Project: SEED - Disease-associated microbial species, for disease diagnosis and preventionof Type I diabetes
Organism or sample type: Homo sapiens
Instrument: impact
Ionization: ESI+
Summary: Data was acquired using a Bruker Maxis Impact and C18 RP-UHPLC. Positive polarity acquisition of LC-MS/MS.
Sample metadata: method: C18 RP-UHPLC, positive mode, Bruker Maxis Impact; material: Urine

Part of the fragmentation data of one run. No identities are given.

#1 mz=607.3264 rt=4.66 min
Mz 247.0912 Int 3; Mz 261.1162 Int 4; Mz 269.1129 Int 6; Mz 287.1236 Int 9; Mz 351.1919 Int 9; Mz 365.1432 Int 5; Mz 366.1469 Int 6; Mz 367.2152 Int 3; Mz 369.2026 Int 39; Mz 370.2066 Int 9; Mz 387.2137 Int 100; Mz 388.2172 Int 21; Mz 389.2180 Int 3; Mz 607.3238 Int 8

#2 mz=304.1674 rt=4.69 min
Mz 105.0358 Int 34; Mz 107.0878 Int 13; Mz 160.9945 Int 18; Mz 173.0553 Int 10; Mz 179.0047 Int 38; Mz 191.0626 Int 16; Mz 197.0160 Int 63; Mz 209.0715 Int 13; Mz 211.0691 Int 9; Mz 215.0271 Int 100; Mz 217.0792 Int 14; Mz 225.0824 Int 11; Mz 229.0829 Int 15; Mz 231.0605 Int 10; Mz 231.0934 Int 30; Mz 245.0749 Int 11; Mz 247.0908 Int 28; Mz 269.1108 Int 45; Mz 271.1263 Int 18; Mz 287.1221 Int 68; Mz 288.1267 Int 11; Mz 295.0882 Int 12

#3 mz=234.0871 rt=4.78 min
Mz 105.0373 Int 15; Mz 131.0034 Int 9; Mz 149.0152 Int 14; Mz 153.0260 Int 16; Mz 165.0277 Int 10; Mz 171.0354 Int 59; Mz 175.1396 Int 9; Mz 179.0418 Int 10; Mz 183.0375 Int 19; Mz 189.0479 Int 100; Mz 191.0425 Int 10; Mz 193.0408 Int 10; Mz 197.0158 Int 14; Mz 197.0524 Int 8; Mz 199.0680 Int 15; Mz 201.0482 Int 28; Mz 207.0592 Int 16; Mz 209.0521 Int 30; Mz 215.0258 Int 21; Mz 219.0582 Int 10; Mz 227.0645 Int 81; Mz 232.2097 Int 17

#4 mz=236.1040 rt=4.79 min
Mz 105.0352 Int 71; Mz 131.0056 Int 14; Mz 149.0147 Int 15; Mz 153.0254 Int 28; Mz 155.0392 Int 9; Mz 163.0784 Int 14; Mz 171.0362 Int 51; Mz 183.0373 Int 12; Mz 189.0468 Int 86; Mz 191.0597 Int 9; Mz 193.0398 Int 15; Mz 197.0152 Int 13; Mz 197.0530 Int 10; Mz 199.0692 Int 9; Mz 201.0484 Int 25; Mz 207.0585 Int 23; Mz 209.0540 Int 43; Mz 215.0286 Int 18; Mz 215.0656 Int 14; Mz 227.0646 Int 100; Mz 228.0676 Int 9; Mz 231.0553 Int 9

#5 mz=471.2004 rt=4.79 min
Mz 125.0967 Int 5; Mz 178.0883 Int 5; Mz 180.1070 Int 6; Mz 209.0522 Int 7; Mz 227.0628 Int 29; Mz 227.1344 Int 6; Mz 233.0831 Int 22; Mz 245.0749 Int 82; Mz 245.1445 Int 7; Mz 246.0775 Int 9; Mz 259.0982 Int 15; Mz 261.1151 Int 73; Mz 262.1179 Int 11; Mz 263.0858 Int 100; Mz 264.0901 Int 11; Mz 281.0992 Int 5; Mz 283.0918 Int 12; Mz 301.1024 Int 79; Mz 302.1053 Int 12; Mz 319.1135 Int 38; Mz 469.2483 Int 5; Mz 471.1986 Int 88

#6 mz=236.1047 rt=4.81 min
Mz 95.0517 Int 8; Mz 97.1031 Int 8; Mz 105.0358 Int 100; Mz 131.0055 Int 9; Mz 149.0157 Int 16; Mz 153.0251 Int 23; Mz 163.0804 Int 16; Mz 171.0370 Int 47; Mz 183.0370 Int 15; Mz 189.0479 Int 69; Mz 193.0422 Int 13; Mz 197.0164 Int 16; Mz 197.0537 Int 9; Mz 199.0684 Int 9; Mz 201.0486 Int 23; Mz 207.0573 Int 18; Mz 209.0527 Int 36; Mz 215.0278 Int 17; Mz 215.0625 Int 13; Mz 219.0572 Int 9; Mz 227.0637 Int 85; Mz 228.0677 Int 10

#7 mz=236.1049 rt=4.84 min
Mz 97.1036 Int 6; Mz 105.0359 Int 32; Mz 125.0985 Int 6; Mz 149.0166 Int 12; Mz 153.0257 Int 17; Mz 163.0801 Int 7; Mz 165.0271 Int 6; Mz 167.0262 Int 6; Mz 171.0367 Int 37; Mz 175.0315 Int 7; Mz 181.0582 Int 7; Mz 183.0364 Int 17; Mz 189.0481 Int 63; Mz 193.0435 Int 8; Mz 197.0529 Int 7; Mz 199.0691 Int 6; Mz 201.0473 Int 19; Mz 207.0593 Int 16; Mz 209.0531 Int 27; Mz 215.0643 Int 9; Mz 217.0790 Int 6; Mz 227.0646 Int 100

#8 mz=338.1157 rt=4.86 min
Mz 107.0873 Int 25; Mz 121.1040 Int 20; Mz 125.0996 Int 33; Mz 133.1050 Int 24; Mz 134.0995 Int 28; Mz 149.0143 Int 24; Mz 151.1147 Int 22; Mz 189.0479 Int 22; Mz 197.0154 Int 37; Mz 215.0286 Int 26; Mz 227.0612 Int 42; Mz 231.0608 Int 22; Mz 231.0875 Int 21; Mz 245.0732 Int 100; Mz 249.0750 Int 20; Mz 263.0866 Int 68; Mz 273.1414 Int 33; Mz 301.1034 Int 29; Mz 319.1114 Int 41; Mz 336.1914 Int 71; Mz 336.2631 Int 41; Mz 338.1165 Int 87

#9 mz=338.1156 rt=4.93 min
Mz 95.0727 Int 22; Mz 133.1051 Int 18; Mz 137.0993 Int 15; Mz 150.1330 Int 32; Mz 171.0339 Int 15; Mz 197.0179 Int 33; Mz 215.0246 Int 33; Mz 235.0966 Int 16; Mz 245.0762 Int 22; Mz 247.0920 Int 16; Mz 258.9691 Int 23; Mz 259.0922 Int 15; Mz 269.1126 Int 15; Mz 285.1046 Int 19; Mz 289.1390 Int 32; Mz 294.9241 Int 22; Mz 318.2563 Int 25; Mz 335.1912 Int 33; Mz 335.2249 Int 18; Mz 336.1926 Int 62; Mz 336.2310 Int 15; Mz 338.1166 Int 100

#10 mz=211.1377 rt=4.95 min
Mz 77.0391 Int 4; Mz 79.0569 Int 7; Mz 83.0523 Int 6; Mz 84.9635 Int 4; Mz 91.0567 Int 6; Mz 95.0521 Int 14; Mz 105.0358 Int 100; Mz 105.0735 Int 5; Mz 106.0395 Int 8; Mz 107.0476 Int 3; Mz 119.0891 Int 3; Mz 121.1052 Int 4; Mz 123.0820 Int 5; Mz 131.0878 Int 4; Mz 133.1048 Int 3; Mz 149.0629 Int 61; Mz 150.0653 Int 5; Mz 155.0416 Int 5; Mz 175.0311 Int 3; Mz 185.0515 Int 4; Mz 201.0822 Int 4; Mz 209.2055 Int 4

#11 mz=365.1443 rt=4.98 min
Mz 95.0882 Int 9; Mz 105.0357 Int 7; Mz 145.1025 Int 7; Mz 163.0805 Int 9; Mz 179.0055 Int 11; Mz 197.0201 Int 8; Mz 199.0695 Int 12; Mz 211.0683 Int 8; Mz 215.0220 Int 7; Mz 217.0812 Int 8; Mz 229.0795 Int 21; Mz 243.1070 Int 10; Mz 247.0900 Int 38; Mz 267.0936 Int 14; Mz 273.1064 Int 7; Mz 278.2169 Int 7; Mz 285.1056 Int 40; Mz 303.1180 Int 7; Mz 307.1893 Int 9; Mz 363.1871 Int 39; Mz 363.2206 Int 59; Mz 365.1445 Int 100

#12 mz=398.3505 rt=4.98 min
Mz 98.0990 Int 1; Mz 105.0357 Int 1; Mz 107.0869 Int 1; Mz 109.1059 Int 1; Mz 149.0612 Int 1; Mz 197.0167 Int 1; Mz 213.0455 Int 1; Mz 215.0273 Int 1; Mz 217.0809 Int 1; Mz 229.0789 Int 1; Mz 231.0573 Int 1; Mz 245.0780 Int 1; Mz 247.0908 Int 1; Mz 249.0699 Int 1; Mz 259.1305 Int 1; Mz 263.0847 Int 1; Mz 271.1173 Int 2; Mz 337.1128 Int 1; Mz 355.1833 Int 1; Mz 373.1591 Int 1; Mz 396.2579 Int 1; Mz 398.3504 Int 100

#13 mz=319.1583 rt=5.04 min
Mz 81.0726 Int 14; Mz 95.0859 Int 8; Mz 105.0353 Int 23; Mz 107.0875 Int 7; Mz 136.0739 Int 8; Mz 149.1011 Int 8; Mz 150.0674 Int 7; Mz 189.0491 Int 8; Mz 197.0163 Int 15; Mz 197.1211 Int 16; Mz 213.0488 Int 7; Mz 215.0272 Int 28; Mz 229.0759 Int 8; Mz 235.0964 Int 8; Mz 243.0936 Int 8; Mz 245.0780 Int 12; Mz 247.0910 Int 7; Mz 261.1178 Int 28; Mz 303.2528 Int 7; Mz 317.1803 Int 20; Mz 317.2304 Int 7; Mz 319.1591 Int 100

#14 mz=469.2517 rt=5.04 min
Mz 125.0981 Int 3; Mz 211.0988 Int 7; Mz 225.1165 Int 9; Mz 229.0796 Int 4; Mz 233.0849 Int 26; Mz 245.0778 Int 4; Mz 245.1436 Int 4; Mz 247.0905 Int 4; Mz 259.0987 Int 3; Mz 259.1637 Int 4; Mz 261.1160 Int 100; Mz 262.1189 Int 7; Mz 263.0861 Int 4; Mz 267.1252 Int 6; Mz 268.1351 Int 5; Mz 281.1405 Int 7; Mz 369.2007 Int 3; Mz 466.2606 Int 12; Mz 467.2393 Int 25; Mz 467.2694 Int 21; Mz 467.3647 Int 5; Mz 469.2514 Int 82

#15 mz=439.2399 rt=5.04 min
Mz 95.0886 Int 5; Mz 99.0477 Int 8; Mz 105.0365 Int 6; Mz 107.0867 Int 9; Mz 119.0885 Int 5; Mz 123.0837 Int 5; Mz 125.0971 Int 7; Mz 141.0691 Int 29; Mz 149.0930 Int 5; Mz 159.1201 Int 6; Mz 167.1105 Int 5; Mz 227.1324 Int 6; Mz 233.0827 Int 16; Mz 249.1536 Int 11; Mz 250.1571 Int 6; Mz 255.1699 Int 8; Mz 277.2261 Int 5; Mz 367.1853 Int 6; Mz 436.2839 Int 100; Mz 437.2587 Int 57; Mz 437.2935 Int 53; Mz 439.2401 Int 88

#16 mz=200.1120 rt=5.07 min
Mz 80.0508 Int 4; Mz 91.0529 Int 4; Mz 106.0671 Int 12; Mz 107.0731 Int 11; Mz 108.0475 Int 14; Mz 109.0543 Int 100; Mz 110.0589 Int 4; Mz 125.0045 Int 4; Mz 158.9732 Int 6; Mz 174.9863 Int 15; Mz 176.9835 Int 19; Mz 185.0890 Int 4; Mz 194.9952 Int 8; Mz 200.1114 Int 27

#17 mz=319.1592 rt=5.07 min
Mz 105.0352 Int 6; Mz 107.0899 Int 3; Mz 137.0989 Int 4; Mz 149.0632 Int 6; Mz 150.0691 Int 3; Mz 151.0700 Int 6; Mz 171.0377 Int 3; Mz 179.0066 Int 6; Mz 187.0332 Int 3; Mz 197.0183 Int 5; Mz 197.1190 Int 18; Mz 215.0284 Int 7; Mz 215.0646 Int 4; Mz 217.0793 Int 3; Mz 230.1497 Int 3; Mz 245.0783 Int 4; Mz 247.0897 Int 3; Mz 251.0881 Int 4; Mz 261.1124 Int 4; Mz 317.1865 Int 5; Mz 317.2314 Int 4; Mz 319.1599 Int 100

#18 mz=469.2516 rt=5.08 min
Mz 107.0874 Int 3; Mz 125.1003 Int 4; Mz 147.1175 Int 3; Mz 149.0637 Int 3; Mz 211.0989 Int 4; Mz 225.1158 Int 4; Mz 227.1328 Int 5; Mz 233.0838 Int 32; Mz 234.0869 Int 4; Mz 261.1161 Int 75; Mz 262.1185 Int 8; Mz 263.1121 Int 4; Mz 267.1330 Int 4; Mz 277.0750 Int 7; Mz 347.1191 Int 6; Mz 365.1705 Int 4; Mz 367.1910 Int 4; Mz 381.1046 Int 5; Mz 397.1892 Int 4; Mz 466.2620 Int 9; Mz 467.2709 Int 17; Mz 469.2516 Int 100

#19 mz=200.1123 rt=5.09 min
Mz 80.0507 Int 3; Mz 81.0368 Int 4; Mz 105.0462 Int 3; Mz 106.0671 Int 15; Mz 107.0759 Int 12; Mz 108.0468 Int 16; Mz 109.0548 Int 100; Mz 110.0585 Int 5; Mz 156.9793 Int 3; Mz 158.9745 Int 5; Mz 174.9880 Int 14; Mz 176.9846 Int 12; Mz 185.0883 Int 5; Mz 200.1129 Int 33

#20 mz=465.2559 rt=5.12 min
Mz 125.0989 Int 5; Mz 129.0551 Int 6; Mz 133.1040 Int 4; Mz 139.1146 Int 4; Mz 149.0634 Int 14; Mz 180.1078 Int 6; Mz 189.1151 Int 4; Mz 225.1176 Int 4; Mz 227.1338 Int 5; Mz 233.0844 Int 12; Mz 241.1498 Int 7; Mz 245.1440 Int 5; Mz 249.1171 Int 4; Mz 261.1164 Int 5; Mz 277.0783 Int 9; Mz 381.1035 Int 6; Mz 403.2127 Int 4; Mz 429.2597 Int 4; Mz 462.2683 Int 4; Mz 463.2740 Int 22; Mz 463.3233 Int 8; Mz 465.2569 Int 100

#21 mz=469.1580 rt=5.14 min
Mz 119.0893 Int 1; Mz 129.0533 Int 1; Mz 131.0886 Int 1; Mz 165.0957 Int 1; Mz 233.0842 Int 8; Mz 234.0897 Int 1; Mz 237.1081 Int 1; Mz 240.2388 Int 1; Mz 251.1297 Int 1; Mz 261.1158 Int 15; Mz 262.1186 Int 2; Mz 277.0759 Int 3; Mz 347.1187 Int 2; Mz 351.1901 Int 2; Mz 367.1886 Int 1; Mz 381.1025 Int 2; Mz 385.2063 Int 1; Mz 449.2623 Int 1; Mz 466.2616 Int 5; Mz 466.3492 Int 1; Mz 467.2694 Int 6; Mz 469.1581 Int 100

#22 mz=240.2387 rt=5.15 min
Mz 77.0406 Int 5; Mz 81.0712 Int 4; Mz 85.1035 Int 4; Mz 95.0515 Int 5; Mz 95.0880 Int 5; Mz 105.0363 Int 100; Mz 106.0397 Int 9; Mz 109.1045 Int 4; Mz 163.0807 Int 19; Mz 164.0837 Int 4; Mz 183.1794 Int 10; Mz 189.0466 Int 4; Mz 197.0170 Int 3; Mz 217.0799 Int 3; Mz 237.1064 Int 4; Mz 240.2385 Int 80

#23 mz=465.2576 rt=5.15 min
Mz 95.0886 Int 3; Mz 125.0601 Int 3; Mz 125.0988 Int 3; Mz 128.1492 Int 5; Mz 149.0614 Int 8; Mz 180.1064 Int 5; Mz 233.0846 Int 9; Mz 240.2393 Int 4; Mz 245.0825 Int 17; Mz 247.0957 Int 4; Mz 249.1147 Int 6; Mz 261.1200 Int 9; Mz 305.1464 Int 5; Mz 349.2056 Int 4; Mz 367.1897 Int 4; Mz 403.2293 Int 6; Mz 417.1718 Int 4; Mz 462.2660 Int 5; Mz 462.3316 Int 4; Mz 463.2419 Int 35; Mz 463.2765 Int 37; Mz 465.2576 Int 100

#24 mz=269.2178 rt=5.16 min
Mz 81.0701 Int 11; Mz 83.0887 Int 6; Mz 93.0728 Int 10; Mz 95.0522 Int 6; Mz 97.1062 Int 7; Mz 105.0350 Int 8; Mz 105.0714 Int 6; Mz 107.0843 Int 5; Mz 133.1014 Int 5; Mz 147.1178 Int 5; Mz 179.0057 Int 6; Mz 195.0723 Int 5; Mz 197.0172 Int 6; Mz 197.0517 Int 6; Mz 205.1050 Int 5; Mz 215.0297 Int 10; Mz 219.0950 Int 9; Mz 237.1082 Int 39; Mz 245.0764 Int 9; Mz 249.1530 Int 18; Mz 251.2120 Int 5; Mz 267.1629 Int 100

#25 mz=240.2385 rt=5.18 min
Mz 95.0526 Int 6; Mz 95.0871 Int 7; Mz 105.0361 Int 96; Mz 106.0393 Int 9; Mz 109.1039 Int 5; Mz 130.0144 Int 4; Mz 139.0193 Int 8; Mz 163.0808 Int 18; Mz 183.1793 Int 14; Mz 215.0311 Int 3; Mz 240.2387 Int 100

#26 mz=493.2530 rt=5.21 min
Mz 107.0894 Int 4; Mz 125.0999 Int 11; Mz 137.1007 Int 3; Mz 171.1068 Int 4; Mz 187.1385 Int 4; Mz 189.1191 Int 4; Mz 211.1001 Int 6; Mz 227.1343 Int 6; Mz 245.0770 Int 4; Mz 245.1453 Int 8; Mz 249.1156 Int 34; Mz 250.1199 Int 7; Mz 261.1180 Int 7; Mz 263.0863 Int 4; Mz 267.1266 Int 5; Mz 305.1432 Int 24; Mz 306.1464 Int 5; Mz 490.2974 Int 6; Mz 490.3447 Int 7; Mz 491.2740 Int 31; Mz 491.3073 Int 30; Mz 493.2528 Int 100

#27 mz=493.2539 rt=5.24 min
Mz 107.0889 Int 7; Mz 125.0996 Int 13; Mz 153.0950 Int 6; Mz 227.1352 Int 6; Mz 233.0853 Int 13; Mz 233.1221 Int 8; Mz 245.0806 Int 8; Mz 245.1490 Int 10; Mz 247.0885 Int 6; Mz 249.1167 Int 39; Mz 261.1168 Int 12; Mz 263.0904 Int 6; Mz 267.1223 Int 7; Mz 305.1442 Int 16; Mz 327.1197 Int 6; Mz 335.1913 Int 7; Mz 490.2666 Int 11; Mz 490.3248 Int 11; Mz 490.3588 Int 16; Mz 491.2772 Int 58; Mz 491.3066 Int 47; Mz 493.2541 Int 100

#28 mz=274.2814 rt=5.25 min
Mz 88.0779 Int 14; Mz 93.0726 Int 4; Mz 102.0918 Int 4; Mz 105.0374 Int 4; Mz 106.0886 Int 6; Mz 109.1047 Int 5; Mz 131.0896 Int 3; Mz 133.1033 Int 3; Mz 135.0842 Int 3; Mz 149.0171 Int 3; Mz 179.0107 Int 3; Mz 212.2427 Int 3; Mz 215.0292 Int 4; Mz 216.9487 Int 3; Mz 225.0494 Int 4; Mz 230.2551 Int 4; Mz 234.9569 Int 23; Mz 245.0798 Int 3; Mz 252.9656 Int 7; Mz 256.2723 Int 22; Mz 257.2708 Int 2; Mz 274.2819 Int 100

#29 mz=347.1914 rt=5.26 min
Mz 99.0799 Int 7; Mz 105.0372 Int 10; Mz 105.0737 Int 8; Mz 125.0999 Int 13; Mz 133.1044 Int 8; Mz 134.1015 Int 8; Mz 137.1012 Int 6; Mz 146.0973 Int 7; Mz 149.0639 Int 9; Mz 160.1155 Int 8; Mz 215.0297 Int 13; Mz 217.0817 Int 10; Mz 227.0636 Int 9; Mz 229.0833 Int 9; Mz 243.0638 Int 9; Mz 245.0734 Int 9; Mz 249.1152 Int 6; Mz 263.0864 Int 9; Mz 275.1494 Int 8; Mz 345.1741 Int 11; Mz 345.2130 Int 15; Mz 347.1902 Int 100

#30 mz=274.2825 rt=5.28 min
Mz 88.0792 Int 12; Mz 91.0590 Int 6; Mz 93.0696 Int 7; Mz 95.0880 Int 10; Mz 102.0954 Int 10; Mz 105.0363 Int 9; Mz 105.0724 Int 7; Mz 106.0892 Int 14; Mz 119.0875 Int 6; Mz 121.1038 Int 6; Mz 131.0895 Int 7; Mz 146.1019 Int 6; Mz 151.1161 Int 9; Mz 189.0486 Int 7; Mz 191.0631 Int 6; Mz 215.0308 Int 8; Mz 216.9491 Int 7; Mz 234.9593 Int 37; Mz 245.0782 Int 8; Mz 252.9695 Int 14; Mz 256.2683 Int 17; Mz 274.2815 Int 100
